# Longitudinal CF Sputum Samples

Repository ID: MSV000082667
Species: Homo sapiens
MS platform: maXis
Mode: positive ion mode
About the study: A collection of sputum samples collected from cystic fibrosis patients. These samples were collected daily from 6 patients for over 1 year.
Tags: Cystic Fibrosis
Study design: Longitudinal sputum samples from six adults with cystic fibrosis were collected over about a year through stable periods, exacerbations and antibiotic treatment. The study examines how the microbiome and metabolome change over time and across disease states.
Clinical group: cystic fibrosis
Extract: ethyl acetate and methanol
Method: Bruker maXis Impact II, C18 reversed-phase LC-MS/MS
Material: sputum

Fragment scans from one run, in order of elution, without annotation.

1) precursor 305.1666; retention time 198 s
70.0590	4
84.0757	43
86.0916	26
110.0678	3
120.0775	16
128.1050	3
129.0991	100
130.1023	6
133.0608	4
139.0817	6
147.1087	5
159.0874	5
173.1261	41
184.1074	13
199.1102	3
209.0918	26
226.1180	12
227.1046	5
244.1292	8
252.1133	3
262.1421	6
294.1793	10

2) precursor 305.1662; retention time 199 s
60.0386	6
84.0760	49
86.0910	31
110.0687	3
111.0875	4
113.1039	3
120.0790	10
128.1028	8
129.0994	100
130.0872	5
139.0840	5
167.0813	6
173.1264	27
184.1056	13
198.1219	3
199.1037	5
209.0911	18
226.1181	13
227.1068	4
244.1280	10
262.1450	5
294.1835	5

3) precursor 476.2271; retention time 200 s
72.0748	9
84.0758	18
86.0918	57
102.0513	22
110.0682	13
120.0758	18
129.0998	22
130.0834	15
136.0735	9
141.1012	14
147.1092	15
156.1003	20
159.0752	19
181.0610	9
183.1096	11
187.0696	20
199.0709	14
201.1216	100
217.0813	22
227.0674	9
245.0775	13
294.1809	14

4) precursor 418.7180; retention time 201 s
70.0600	22
71.0629	8
74.0528	14
84.0388	14
86.0919	66
101.0671	20
110.0672	19
120.0764	23
127.0476	16
129.0999	16
142.1188	11
143.1151	10
172.0700	20
187.1417	100
188.1470	11
226.0828	10
229.1163	7
269.1273	11
283.1032	9
301.1144	8
305.1630	11
322.1909	9

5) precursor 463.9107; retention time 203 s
70.0598	50
72.0754	11
86.0920	22
102.0503	15
110.0674	100
112.0837	21
115.0821	11
120.0786	13
129.0987	11
136.0731	14
157.1077	11
199.1061	16
201.1223	13
215.1369	51
216.0972	13
221.1008	21
227.1036	18
253.1641	19
267.1088	11
277.1164	12
356.1501	13
454.2426	29

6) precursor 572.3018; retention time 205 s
70.0601	40
74.0556	19
84.0401	13
84.0761	30
86.0906	17
102.0514	12
120.0783	14
129.0990	100
132.0981	13
140.0708	23
183.1479	13
185.0907	21
203.1012	65
213.0865	15
216.1336	32
230.1079	13
231.0987	39
240.1346	26
313.1890	22
345.1797	13
424.2238	16
442.2308	39

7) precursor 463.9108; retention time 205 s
70.0601	38
72.0754	13
86.0909	26
87.0504	10
102.0510	12
110.0678	100
112.0839	20
120.0775	13
136.0730	32
156.0749	13
157.0570	10
199.1101	13
201.1227	15
215.1394	55
216.0975	11
227.1041	24
244.0980	14
253.1665	20
267.1124	15
356.1503	15
378.1446	13
454.2448	23

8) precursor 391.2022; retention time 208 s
70.0581	6
82.0593	8
84.0755	7
86.0911	26
104.0483	33
110.0691	9
120.0768	32
127.0836	100
129.0975	17
132.0977	10
136.0718	13
143.1157	33
147.1057	5
166.0860	8
175.0881	50
176.0942	6
189.0741	6
189.1228	10
199.0516	5
203.0822	7
229.1527	12
235.1138	5

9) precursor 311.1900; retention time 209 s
70.0614	7
83.0568	6
86.0916	62
95.0543	5
110.0672	100
111.0697	5
120.0771	5
136.0847	6
138.0626	6
157.1315	33
162.1002	16
166.0592	29
167.0587	4
181.1081	18
182.1104	5
207.1224	25
209.1027	29
217.1109	5
235.1194	60
236.1204	12
304.1718	4
306.1576	8

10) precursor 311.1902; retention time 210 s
70.0598	10
86.0915	62
87.0952	4
110.0671	100
111.0717	6
120.0759	4
129.1001	6
136.0757	7
138.0621	7
157.1314	32
162.1003	15
164.0804	3
166.0591	30
181.1065	19
207.1227	18
209.1019	27
210.1072	3
219.0867	10
227.1117	5
235.1186	64
236.1192	9
306.1565	6

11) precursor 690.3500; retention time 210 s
70.0597	16
129.1004	8
141.1008	8
150.0554	13
157.0968	16
157.1322	26
167.0801	12
185.0916	28
185.1266	47
189.0868	13
190.0521	8
233.0917	15
251.1053	42
256.1287	9
268.1305	32
286.1384	24
338.1378	12
399.1707	13
417.1795	9
435.1923	100
436.1928	21
506.2315	12

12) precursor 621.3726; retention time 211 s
70.0593	42
84.0403	63
86.0923	83
101.0643	54
110.0686	53
120.0761	100
129.0994	74
136.0741	60
171.0737	36
183.1075	36
185.1650	56
187.0688	36
197.1261	38
215.1367	40
217.0803	52
231.1142	35
235.1170	70
259.1082	35
263.1425	71
437.2552	51
477.9902	65
540.0048	66

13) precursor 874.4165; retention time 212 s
86.0913	15
171.0733	6
185.0924	5
213.0862	29
284.1250	29
284.1585	4
286.1397	9
304.1520	6
314.1351	6
326.0989	6
342.1661	5
355.1621	14
373.1741	6
383.1951	7
401.2039	100
402.2061	11
403.2096	5
456.2051	13
474.2220	5
502.2505	14
553.2604	5
757.3304	6

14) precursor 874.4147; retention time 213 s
86.0918	14
185.0912	6
199.1062	7
213.0855	28
284.1253	29
284.1648	6
286.1364	11
326.1024	7
355.1602	10
373.1718	6
383.1919	9
385.1717	6
401.2038	100
402.2068	20
438.1942	6
456.2107	14
457.2113	6
472.1979	7
502.2526	11
503.2526	7
553.2592	8
874.4103	16

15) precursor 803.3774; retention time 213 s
167.0789	36
185.0895	41
224.1049	26
231.1668	23
242.1134	38
245.0745	37
280.1668	27
298.1768	24
311.1357	34
327.2041	31
329.1436	31
355.1972	23
371.1214	33
389.1314	26
415.2550	100
424.2162	34
555.2070	66
559.3176	26
573.2185	39
668.2877	63
686.3004	34
803.3776	24

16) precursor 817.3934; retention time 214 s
86.0942	9
185.0902	9
199.1066	16
201.1211	30
213.0862	57
214.0878	15
227.1033	23
229.1165	21
284.1242	66
285.1269	14
298.1420	32
302.1338	35
314.1344	17
383.1944	19
385.1743	14
399.1883	22
401.2042	100
402.2071	22
403.1826	67
404.1863	12
502.2551	18
516.2582	9

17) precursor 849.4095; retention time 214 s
110.0673	41
213.0844	19
235.1175	10
290.1696	15
314.1349	22
320.1722	26
348.1678	84
349.1680	16
371.1536	13
387.1878	7
484.2390	13
502.2524	76
503.2505	20
560.2478	27
561.2491	7
621.3008	8
639.3061	10
643.2878	8
661.2925	11
718.3099	6
831.3932	8
849.4098	100

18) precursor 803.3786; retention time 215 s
157.0949	36
167.0798	47
185.0905	62
224.1014	40
242.1151	66
245.0769	63
280.1646	33
298.1745	33
311.1370	68
327.2043	36
329.1451	35
332.1102	42
337.1877	46
371.1189	42
415.2568	100
416.2607	40
424.2216	47
472.2744	33
555.2045	64
573.2141	56
668.2910	87
686.3011	39

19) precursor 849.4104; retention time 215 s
110.0677	36
189.1217	6
213.0869	20
217.0840	7
235.1192	6
290.1729	13
314.1357	11
320.1741	18
348.1681	80
349.1680	12
371.1544	10
387.1879	6
389.1668	7
484.2439	8
502.2512	53
503.2535	14
560.2459	23
561.2498	10
639.3065	10
643.2863	7
718.3126	7
849.4086	100

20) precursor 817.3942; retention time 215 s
86.0921	7
161.0904	7
201.1241	29
213.0871	42
229.1198	31
230.1178	11
284.1266	40
285.1282	9
298.1392	30
302.1363	7
304.1531	13
314.1349	20
355.1962	8
383.1945	7
385.1780	11
399.1889	35
401.2058	100
402.2043	27
403.1960	10
408.1886	11
502.2569	8
503.2560	8

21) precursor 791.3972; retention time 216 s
70.0587	10
86.0912	16
145.0953	10
150.0562	8
157.0961	9
167.0793	6
173.0908	29
185.0912	21
189.0846	9
233.0935	7
251.1050	27
268.1285	21
286.1425	15
286.1761	44
338.1402	10
357.2142	9
399.1752	6
417.1822	6
435.1919	100
436.1923	12
437.1921	9
506.2314	9

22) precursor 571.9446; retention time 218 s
70.0597	7
72.0752	3
86.0903	9
102.0494	3
120.0783	4
129.0981	4
136.0724	8
141.0637	4
145.0573	4
155.0791	3
159.0903	3
183.1464	3
199.0673	8
217.0827	10
227.0646	9
229.1535	100
230.1541	15
245.0784	18
267.1112	3
280.1261	3
328.2227	4
344.1504	3

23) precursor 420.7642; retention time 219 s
70.0608	17
72.0749	21
84.0761	32
86.0919	100
102.0503	27
110.0673	29
120.0783	23
127.0838	18
129.0999	67
132.0985	19
143.1157	25
155.0795	66
172.0696	14
173.0906	36
186.1208	16
187.1060	21
188.0683	16
199.1795	35
201.0853	14
284.1245	73
300.1595	21
397.2075	15

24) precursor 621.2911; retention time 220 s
70.0599	25
84.0770	44
86.0910	63
102.0504	25
129.0978	50
136.0728	30
172.0574	19
187.1363	24
201.1210	38
215.1372	26
217.0797	100
226.1547	48
237.1210	29
245.0794	56
249.1273	22
286.1411	39
328.1135	54
346.1281	26
355.1982	46
478.0112	21
540.0115	50
558.0188	25

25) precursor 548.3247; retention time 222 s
70.0594	11
84.0758	10
86.0915	100
129.0995	17
147.1091	11
183.1465	27
197.1307	9
199.1785	61
200.1830	11
203.1016	28
211.1408	25
227.1771	19
231.0983	29
244.1650	47
245.1669	8
302.1339	16
325.1866	37
326.1389	8
326.1893	12
341.1815	18
358.2086	26
396.2271	12

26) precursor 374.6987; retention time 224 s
70.0595	38
84.0411	26
84.0763	39
86.0920	24
88.0339	22
102.0508	25
110.0626	10
120.0776	62
129.0991	100
130.0630	12
136.0360	11
139.0464	10
154.0494	10
157.0584	16
181.0580	11
186.0895	10
199.0730	10
217.0815	30
229.1535	84
230.1559	11
286.1565	11
357.2472	13

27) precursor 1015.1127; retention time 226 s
86.0913	6
126.0535	8
129.0974	7
138.0513	16
167.0309	10
168.0652	11
186.0743	18
197.0427	18
204.0845	36
215.0517	10
215.1364	26
226.1547	32
256.0802	19
274.0920	100
275.0941	15
292.1042	35
293.1068	6
327.2061	7
366.1389	12
753.4149	10
754.4174	6
819.8890	9

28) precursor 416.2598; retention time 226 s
70.0598	54
84.0396	17
86.0904	63
110.0666	58
112.0833	15
129.0981	53
155.0804	32
156.0745	100
157.1063	38
183.1475	18
187.0711	21
200.1377	23
215.1371	16
225.1698	26
231.1236	18
242.1980	63
270.1915	37
284.1260	35
284.1721	17
355.2849	85
356.2809	19
383.2760	75

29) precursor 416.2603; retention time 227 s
70.0606	42
84.0389	13
84.0775	19
86.0918	78
110.0670	67
112.0836	26
129.0981	69
155.0800	30
156.0748	100
157.1059	43
183.1470	18
187.0698	16
200.1371	15
225.1715	59
242.1975	43
270.1923	55
284.1242	41
284.1728	13
300.1558	13
355.2824	90
356.2861	23
383.2773	76

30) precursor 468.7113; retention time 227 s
84.0758	26
86.0921	20
104.0484	28
120.0782	19
129.0993	71
130.0624	33
130.1027	8
132.0772	35
142.0604	10
143.0680	11
159.0896	100
160.0928	13
170.0583	92
171.0645	13
190.0624	8
203.0651	9
219.0808	10
231.0614	11
240.1320	22
260.1944	16
285.0913	11
400.1296	8

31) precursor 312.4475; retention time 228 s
70.0598	55
84.0764	16
86.0922	64
102.0509	22
110.0673	100
112.0825	21
115.0827	10
120.0774	41
129.0983	46
141.0631	12
155.0781	24
156.0739	77
157.1057	48
183.1499	30
187.0715	18
225.1709	39
231.1241	14
242.1978	53
243.2000	9
270.1923	54
284.1262	25
284.1749	13

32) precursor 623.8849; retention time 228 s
84.0753	9
86.0912	16
110.0667	19
120.0757	15
129.0972	15
156.0735	16
159.0870	5
173.1256	5
183.1457	7
185.0899	6
201.1206	10
215.1062	5
229.1548	7
244.0948	5
247.0741	20
260.0822	6
475.9964	8
477.9852	8
512.2733	8
540.0124	16
558.0170	9
622.0265	100

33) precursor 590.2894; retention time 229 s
70.0604	14
84.0387	8
102.0502	10
110.0678	13
136.0728	100
137.0759	9
165.0531	18
182.0798	56
183.1475	10
193.0961	15
211.1390	8
239.1108	65
240.1160	9
265.1187	8
293.1121	10
296.1342	10
322.1529	31
340.1644	37
348.1710	7
350.1348	7
421.2202	23
439.2297	22

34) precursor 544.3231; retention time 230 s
84.0399	8
86.0913	56
101.0643	6
110.0684	6
120.0749	11
129.0976	13
136.0721	21
137.0779	6
150.0558	13
155.0816	8
173.1266	9
183.1510	7
185.0902	9
199.1709	5
215.1401	15
231.1018	6
251.1026	100
252.1041	14
261.0891	7
263.1404	7
279.0964	10
281.1228	6

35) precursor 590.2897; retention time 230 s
70.0599	14
84.0403	22
86.0924	27
102.0509	19
129.0994	12
136.0726	100
137.0760	17
165.0528	31
173.1253	18
182.0801	63
183.1457	16
201.1230	13
211.1186	11
235.1077	29
239.1108	51
240.1141	13
263.1005	12
322.1508	50
340.1635	38
377.1482	20
421.2161	17
439.2342	13

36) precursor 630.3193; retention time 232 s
86.0929	14
101.0657	6
102.0490	7
129.0981	20
136.0729	100
137.0780	11
155.0811	6
187.1080	10
217.0843	7
226.1188	16
227.1072	6
240.1300	10
245.0754	7
247.1063	7
265.1169	17
281.1496	11
283.1388	9
288.0842	16
368.1199	7
387.1474	6
472.2411	6
584.2700	12

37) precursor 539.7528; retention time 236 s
70.0605	41
84.0400	22
86.0923	28
101.0672	24
110.0676	45
120.0760	16
136.0721	31
146.0580	23
159.0899	15
183.1473	16
187.1434	15
188.0690	100
197.1278	13
205.0973	13
226.1190	33
235.1191	61
299.1704	19
345.1667	65
355.1627	12
363.1806	13
483.2216	12
492.2207	14

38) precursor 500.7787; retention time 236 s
70.0602	33
86.0921	45
113.0662	17
129.0998	32
130.0453	18
132.0788	12
147.0750	16
159.0896	100
160.0914	10
170.0594	12
171.1123	13
173.1268	64
185.0931	15
197.1272	10
215.1387	72
216.1412	10
254.1119	19
298.1552	14
299.1559	11
302.1713	11
325.1885	10
385.2169	12

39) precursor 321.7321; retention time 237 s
72.0759	11
84.0766	23
86.0916	100
87.0945	4
110.0682	13
129.0978	18
130.0836	34
143.1148	40
144.1184	9
147.1120	28
185.1643	6
197.1031	9
199.1781	29
225.0980	12
227.1773	7
246.1809	17
265.1010	6

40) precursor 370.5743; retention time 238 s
70.0595	44
84.0758	22
86.0918	100
112.0832	33
120.0774	13
127.0831	15
129.0997	30
130.0825	24
147.1105	21
155.0798	64
157.1059	41
183.1479	18
187.0695	14
218.1478	25
225.1703	39
242.1976	76
269.2067	18
270.1916	55
284.1241	50
300.1542	14
355.2812	95
356.2847	18

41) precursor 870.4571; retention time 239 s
186.0846	12
213.0867	29
215.1379	10
243.1315	9
270.1098	25
287.1336	43
370.1733	22
380.1534	9
398.1677	100
399.1688	26
469.2413	16
480.2112	11
497.2368	45
498.2359	9
511.2511	13
611.3097	9
626.2775	10
628.3303	64
629.3309	27
640.2923	10
739.3611	18
870.4671	9

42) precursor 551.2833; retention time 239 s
70.0584	11
84.0780	15
86.0925	25
113.0680	21
120.0785	14
129.0982	38
130.0824	19
136.0722	15
147.1102	27
166.0819	15
183.1117	15
201.1222	100
218.1479	20
229.1181	14
284.1227	21
297.1570	38
298.1592	19
306.1459	24
325.1528	16
383.2773	12
468.3699	18
496.3640	19

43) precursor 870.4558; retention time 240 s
213.0873	28
215.1344	11
243.1319	14
269.1223	13
270.1111	24
287.1351	30
301.1129	12
370.1741	19
380.1586	16
398.1666	100
399.1660	21
469.2428	21
470.2444	10
497.2353	36
610.3206	19
611.3080	9
612.3003	10
622.2842	15
628.3341	69
629.3386	24
640.2924	19
739.3583	15

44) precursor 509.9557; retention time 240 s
70.0603	12
84.0393	13
84.0751	32
86.0916	32
102.0515	14
112.0831	10
120.0768	17
129.0987	100
186.1211	41
209.0945	16
215.1364	13
226.1227	30
235.1059	10
246.1780	11
271.1507	10
297.1696	9
303.2055	14
369.1532	11
386.1779	52
387.1823	10
487.2256	14
498.1908	12

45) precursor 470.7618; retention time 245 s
70.0604	9
84.0751	4
86.0916	15
103.0492	4
120.0777	100
121.0810	7
129.0983	9
130.0829	4
147.1105	8
171.1118	9
181.0951	10
199.1046	5
207.1109	8
230.1467	5
233.1642	15
235.1069	3
248.1595	12
249.1613	3
282.1441	4
349.2092	8
446.2613	24
447.2611	4

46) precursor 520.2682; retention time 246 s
84.0761	24
86.0917	43
110.0670	100
115.0460	24
120.0775	100
129.1002	46
131.0777	18
143.1161	22
157.0578	59
171.1122	17
175.0693	36
181.1065	25
186.1259	12
203.0644	29
209.1021	25
221.1270	15
223.1524	16
237.1234	16
260.0852	12
322.1883	20
343.1610	19
437.2130	12

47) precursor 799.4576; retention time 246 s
86.0922	18
159.0721	9
187.0699	15
187.1064	36
213.1573	10
215.1372	8
288.1571	17
300.1553	100
301.1568	9
314.2068	8
356.1823	6
371.2301	6
399.2258	64
400.2289	11
401.2054	12
456.2587	6
500.2747	9
512.3106	16
514.2826	6
613.3543	15
614.3651	8
781.4500	6

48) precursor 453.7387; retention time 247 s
86.0918	64
87.0503	24
88.0356	18
112.0842	19
120.0778	100
143.0429	21
175.1173	23
184.0694	27
185.0564	24
201.1229	23
202.0807	35
230.0771	30
249.1231	31
269.1241	23
271.1758	44
277.1177	18
281.1145	18
288.2043	28
304.1628	39
417.2467	37
451.2293	59
452.2334	17

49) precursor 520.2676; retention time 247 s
84.0751	23
86.0918	21
110.0683	100
112.0353	10
115.0473	13
120.0772	56
129.0985	33
131.0781	15
157.0594	35
171.1109	11
175.0699	26
181.1081	21
203.0647	20
209.1039	29
223.1563	19
237.1241	25
251.1491	13
286.1390	12
322.1880	13
343.1639	11
348.1672	11
480.2173	13

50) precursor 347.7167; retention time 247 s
84.0390	9
86.0918	76
87.0943	6
110.0669	100
111.0738	7
131.1151	5
132.0991	16
136.0756	5
138.0636	10
178.1332	30
179.1374	5
206.1291	8
223.1555	81
224.1575	8
233.1371	15
242.1496	12
250.1677	8
251.1503	83
252.1519	7
268.1757	8
302.1624	23
344.1712	24

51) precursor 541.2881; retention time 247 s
70.0588	20
86.0922	19
110.0668	33
120.0773	100
121.0793	11
129.0983	13
141.0994	31
169.0947	31
178.1310	11
187.1455	9
215.1356	10
223.1571	51
224.1599	15
233.1608	13
244.0953	13
251.1495	47
286.1778	26
298.1435	23
399.2046	9
417.2126	9
445.2095	10
474.2662	10

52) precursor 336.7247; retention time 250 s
70.0601	7
74.0560	13
86.0914	45
132.1001	11
143.1173	12
150.1107	6
155.0786	11
157.1057	6
169.1063	21
186.1323	12
187.1380	12
197.1030	34
214.1297	32
216.1368	7
231.1580	11
282.1932	17
299.2192	100
300.2237	15
310.1999	6
326.2336	11
327.2137	54
328.2174	19

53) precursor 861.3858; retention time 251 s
70.0601	28
84.0409	6
86.0918	27
112.0827	13
113.0682	6
115.0826	5
120.0776	30
130.0616	13
132.0760	6
136.0726	36
141.1002	11
159.0897	44
160.0903	7
170.0574	6
191.1153	6
850.1389	6
850.6246	7
850.8811	6
854.1370	8
854.3820	7
856.8810	5
861.3859	100

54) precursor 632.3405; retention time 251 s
86.0907	18
102.0512	8
110.0673	8
130.0613	8
132.0992	10
136.0726	7
144.0776	8
159.0898	26
160.0934	11
170.0582	9
173.1264	7
187.0843	23
200.1416	14
201.1227	17
202.0811	12
219.1331	10
227.1502	20
255.1488	20
272.1753	100
273.1778	20
300.1702	13
315.1687	8

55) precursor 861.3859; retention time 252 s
70.0596	12
84.0399	4
86.0917	21
112.0834	7
115.0832	4
120.0776	15
130.0618	8
132.0788	4
136.0727	25
141.1010	6
159.0892	28
160.0928	5
850.1320	4
850.3763	6
850.6313	4
854.1272	6
854.3862	6
854.6324	5
854.8876	4
856.8863	4
857.1280	7
861.3859	100

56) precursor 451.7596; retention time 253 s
70.0600	11
86.0920	34
87.0498	5
113.0676	8
115.0834	5
120.0786	5
128.1037	6
173.1264	100
174.1304	10
185.1004	19
195.1114	10
201.1187	5
212.1375	7
237.1337	29
254.1605	53
255.1633	7
259.1549	7
302.1703	12
332.1713	6
373.2357	13
384.2037	7
401.2321	13

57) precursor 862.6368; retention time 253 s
70.0598	11
86.0919	18
112.0840	5
120.0778	20
130.0610	8
136.0730	21
141.0998	5
159.0891	33
170.0587	4
833.1178	4
850.1281	4
850.3816	6
850.6332	6
853.8865	4
854.1362	7
854.3875	6
854.6406	5
856.6253	4
856.8826	6
860.8846	57
861.1360	100
862.6332	7

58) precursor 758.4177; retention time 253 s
70.0599	10
72.0774	4
86.0898	19
112.0835	5
120.0771	6
136.0747	7
173.0899	8
173.1250	5
187.1061	100
188.1140	6
201.0851	8
229.1201	4
243.1290	7
244.1335	4
270.1480	4
288.1575	20
300.1521	5
314.2085	5
357.1406	5
460.2443	4
470.2287	7
589.2827	6

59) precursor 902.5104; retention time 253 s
86.0935	6
112.0854	4
120.0752	7
136.0737	14
159.0890	6
187.1060	5
212.1428	5
237.1335	9
302.1783	4
356.2105	5
454.2729	5
471.2545	8
685.3725	7
702.3947	4
861.1314	4
902.5119	100

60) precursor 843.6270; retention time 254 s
70.0602	16
74.0012	3
84.0401	4
86.0921	25
112.0830	11
120.0771	35
130.0621	17
136.0726	25
141.0990	8
159.0894	31
160.0936	3
170.0597	6
191.1160	5
229.1546	5
832.1229	5
832.3743	3
832.6182	5
832.8725	4
836.3712	6
836.8845	5
839.1267	4
843.6256	100
